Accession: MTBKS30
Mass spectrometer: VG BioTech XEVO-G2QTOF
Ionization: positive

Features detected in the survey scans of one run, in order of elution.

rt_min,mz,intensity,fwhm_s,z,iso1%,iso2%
10.97,658.501,3.9e2,1,-,-,-
10.97,295.228,3.8e2,1,-,-,-
10.97,265.252,3.4e2,1,-,-,-
10.97,394.350,3.5e2,1,-,-,-
10.97,570.467,5.1e2,1,-,-,-
10.98,279.232,4.3e2,2,-,-,-
10.98,422.386,5.4e2,0,-,-,-
10.98,598.622,4.7e2,2,-,-,-
10.98,371.253,3.6e2,1,-,-,-
10.98,124.087,3.3e2,2,-,-,-
10.98,394.360,3.2e2,1,-,-,-
10.98,438.383,5.7e2,1,-,-,-
10.98,297.241,5.4e2,1,-,-,-
10.98,547.364,4.5e2,1,-,-,-
10.98,170.096,3.8e2,2,-,-,-
10.98,570.456,4.5e2,3,-,-,-
10.99,595.289,4.9e2,1,-,-,-
10.99,207.161,4.2e2,1,-,-,-
10.99,255.233,3.7e2,1,-,-,-
10.99,333.300,5.3e2,2,-,-,-
10.99,415.277,4.1e2,2,-,-,-
10.99,549.169,3.9e2,2,-,-,-
10.99,151.097,3.6e2,2,-,-,-
10.99,503.337,5.3e2,1,-,-,-
10.99,153.139,3.3e2,2,-,-,-
11.00,130.159,4.3e2,2,-,-,-
11.00,637.312,6.1e2,1,1,36,-
11.00,626.672,5.1e2,1,-,-,-
11.00,679.444,4.2e2,2,-,-,-
11.00,528.246,3.7e2,2,-,-,-
11.00,614.495,3.3e2,1,-,-,-
11.00,333.297,4.9e2,1,-,-,-
11.00,795.249,4.1e2,0,-,-,-
11.00,626.646,3.4e2,1,-,-,-
11.00,459.311,5.3e2,3,-,-,-
11.00,236.143,4.7e2,2,-,-,-
11.00,268.082,4.4e2,1,-,-,-
11.01,179.069,3.4e2,2,-,-,-
11.01,746.567,3.3e2,1,-,-,-
11.01,526.429,6.8e2,2,-,-,-
11.01,795.272,3.5e2,1,-,-,-
11.01,778.241,5.0e2,1,-,-,-
11.01,763.232,4.6e2,1,-,-,-
11.01,658.500,3.3e2,1,-,-,-
11.01,377.321,5.8e2,1,-,-,-
11.01,598.636,3.3e2,2,-,-,-
11.02,482.402,4.6e2,1,1,32,-
11.02,702.531,3.4e2,1,-,-,-
11.02,763.241,6.1e2,1,1,41,-
11.02,635.418,3.8e2,2,1,43,-
11.02,570.463,4.3e2,1,1,34,-
11.02,297.241,3.7e2,0,-,-,-
11.02,731.139,9.1e2,2,1,23,-
11.02,171.149,8.7e2,7,-,-,-
11.02,795.250,6.8e2,1,-,-,-
11.02,777.276,4.6e2,2,-,-,-
11.02,187.125,3.6e2,1,-,-,-
11.02,377.327,5.2e2,2,-,-,-
11.02,268.269,3.9e2,1,-,-,-
11.02,763.232,6.6e2,1,-,-,-
11.02,694.183,3.6e2,1,-,-,-
11.02,112.017,3.3e2,6,-,-,-
11.03,293.212,4.4e2,1,-,-,-
11.03,679.442,3.4e2,2,-,-,-
11.03,591.399,4.2e2,1,-,-,-
11.03,340.344,3.4e2,4,-,-,-
11.03,235.180,3.8e2,3,-,-,-
11.03,763.243,3.4e2,1,-,-,-
11.04,391.284,4.9e2,3,-,-,-
11.04,420.329,4.7e2,1,-,-,-
11.04,795.260,4.3e2,1,-,-,-
11.04,693.166,4.0e2,1,1,53,-
11.04,170.099,3.6e2,1,-,-,-
11.04,526.437,3.9e2,2,1,30,-
11.04,563.196,3.4e2,1,-,-,-
11.04,658.513,4.3e2,3,-,-,-
11.04,635.425,3.8e2,2,-,-,-
11.04,315.254,4.5e2,2,-,-,-
11.04,614.486,4.3e2,2,-,-,-
11.04,542.268,3.9e2,1,-,-,-
11.04,255.236,3.4e2,1,-,-,-
11.05,441.263,6.0e2,3,1,25,-
11.05,146.980,5.9e2,3,-,-,-
11.05,254.154,4.5e2,1,-,-,-
11.05,268.271,3.7e2,1,-,-,-
11.05,609.298,3.6e2,1,-,-,-
11.05,626.661,5.5e2,1,-,-,-
11.05,242.283,3.8e2,1,-,-,-
11.05,611.317,5.5e2,1,-,-,-
11.06,794.261,5.3e2,1,-,-,-
11.06,279.235,5.1e2,2,-,-,-
11.06,136.021,4.2e2,2,-,-,-
11.06,354.409,5.9e2,5,1,35,-
11.06,591.391,4.8e2,1,-,-,-
11.06,236.143,4.7e2,1,-,-,-
11.06,153.139,3.6e2,2,-,-,-
11.06,377.325,4.1e2,1,-,-,-
11.06,590.396,3.4e2,2,-,-,-
11.07,609.304,3.6e2,1,-,-,-
11.07,254.151,3.5e2,1,-,-,-
11.07,170.096,4.3e2,2,-,-,-
11.07,187.127,4.3e2,2,-,-,-
11.07,285.219,3.7e2,1,-,-,-
11.07,702.534,3.5e2,1,-,-,-
11.07,279.092,3.3e2,3,-,-,-
11.07,279.230,3.5e2,1,-,-,-
11.08,142.097,4.6e2,1,-,-,-
11.08,297.242,3.3e2,3,-,-,-
11.08,503.337,3.2e2,1,-,-,-
11.08,257.269,8.3e2,1,-,-,-
11.09,794.254,8.4e2,1,-,-,-
11.09,547.360,3.8e2,1,-,-,-
11.09,236.148,3.5e2,1,-,-,-
11.09,391.287,4.9e2,3,-,-,-
11.09,354.408,7.6e2,5,-,-,-
11.09,136.024,3.9e2,1,-,-,-
11.09,354.336,3.3e2,3,-,-,-
11.10,658.520,3.4e2,1,-,-,-
11.10,245.117,3.2e2,1,-,-,-
11.10,794.255,5.7e2,1,-,-,-
11.10,281.242,6.1e2,1,-,-,-
11.10,793.260,5.7e2,2,-,-,-
11.10,293.209,4.6e2,1,-,-,-
11.10,611.322,4.2e2,1,-,-,-
11.10,570.459,3.5e2,1,-,-,-
11.10,187.124,3.4e2,2,-,-,-
11.11,621.269,4.4e2,1,-,-,-
11.11,236.146,4.1e2,1,-,-,-
11.11,279.230,3.5e2,1,-,-,-
11.11,236.143,5.9e2,2,-,-,-
11.11,235.180,5.6e2,9,-,-,-
11.11,283.281,5.5e2,1,-,-,-
11.12,281.247,7.2e2,2,1,31,-
11.12,79.021,8.5e2,15,-,-,-
11.12,256.266,7.4e2,1,-,-,-
11.12,793.232,6.4e2,1,1,32,-
11.13,283.264,5.9e2,1,-,-,-
11.13,777.256,3.6e2,0,-,-,-
11.13,112.019,3.5e2,1,-,-,-
11.13,279.229,4.3e2,1,-,-,-
11.13,283.283,6.8e2,1,-,-,-
11.13,268.081,3.2e2,4,-,-,-
11.14,207.160,6.1e2,7,-,-,-
11.14,256.264,3.9e2,1,-,-,-
11.14,236.141,4.7e2,1,-,-,-
11.14,284.334,3.4e2,2,-,-,-
11.14,151.097,4.0e2,1,-,-,-
11.14,295.224,4.0e2,2,-,-,-
11.15,391.282,3.5e2,1,-,-,-
11.15,235.184,3.7e2,1,-,-,-
11.15,170.096,3.2e2,1,-,-,-
11.16,281.247,4.9e2,3,-,-,-
11.16,151.097,3.4e2,1,-,-,-
11.16,282.275,3.7e2,1,-,-,-
11.16,338.339,6.6e2,0,-,-,-
11.16,251.185,4.3e2,6,-,-,-
11.17,245.115,4.3e2,1,-,-,-
11.17,254.153,4.9e2,3,-,-,-
11.17,281.251,4.9e2,1,-,-,-
11.17,142.098,5.0e2,3,-,-,-
11.17,187.127,3.7e2,1,-,-,-
11.17,279.091,3.7e2,0,-,-,-
11.17,111.020,3.6e2,2,-,-,-
11.17,130.159,6.5e2,7,-,-,-
11.18,338.342,6.1e2,1,1,36,-
11.18,242.286,3.5e2,4,-,-,-
11.19,279.237,3.3e2,1,-,-,-
11.19,187.124,3.4e2,1,-,-,-
11.19,182.189,3.2e2,3,-,-,-
11.19,354.413,6.2e2,1,-,-,-
11.19,236.143,7.2e2,2,-,-,-
11.19,592.272,5.7e2,2,-,-,-
11.20,594.279,7.0e2,1,-,-,-
11.20,256.264,4.6e2,3,-,-,-
11.20,142.095,4.3e2,1,-,-,-
11.20,170.098,3.6e2,1,-,-,-
11.20,628.504,4.6e2,2,-,-,-
11.21,354.404,5.2e2,0,-,-,-
11.21,189.960,3.2e2,1,-,-,-
11.21,584.474,3.8e2,1,1,30,-
11.21,102.074,4.0e2,2,-,-,-
11.22,354.409,6.3e2,3,-,-,-
11.22,235.177,3.9e2,2,-,-,-
11.22,251.187,3.7e2,3,-,-,-
11.22,153.138,7.5e2,8,-,-,-
11.22,279.230,4.0e2,1,-,-,-
11.22,593.264,3.7e2,1,-,-,-
11.22,240.267,4.3e2,3,-,-,-
11.22,540.457,4.1e2,0,-,-,-
11.22,207.154,3.9e2,1,-,-,-
11.22,254.157,4.0e2,1,-,-,-
11.22,452.398,4.0e2,1,-,-,-
11.22,236.965,3.3e2,2,-,-,-
11.22,242.285,5.2e2,2,-,-,-
11.22,649.429,3.6e2,1,-,-,-
11.23,245.117,4.2e2,1,-,-,-
11.23,272.277,3.3e2,2,-,-,-
11.23,236.145,6.2e2,1,-,-,-
11.23,270.279,5.4e2,2,-,-,-
11.23,354.413,5.0e2,1,-,-,-
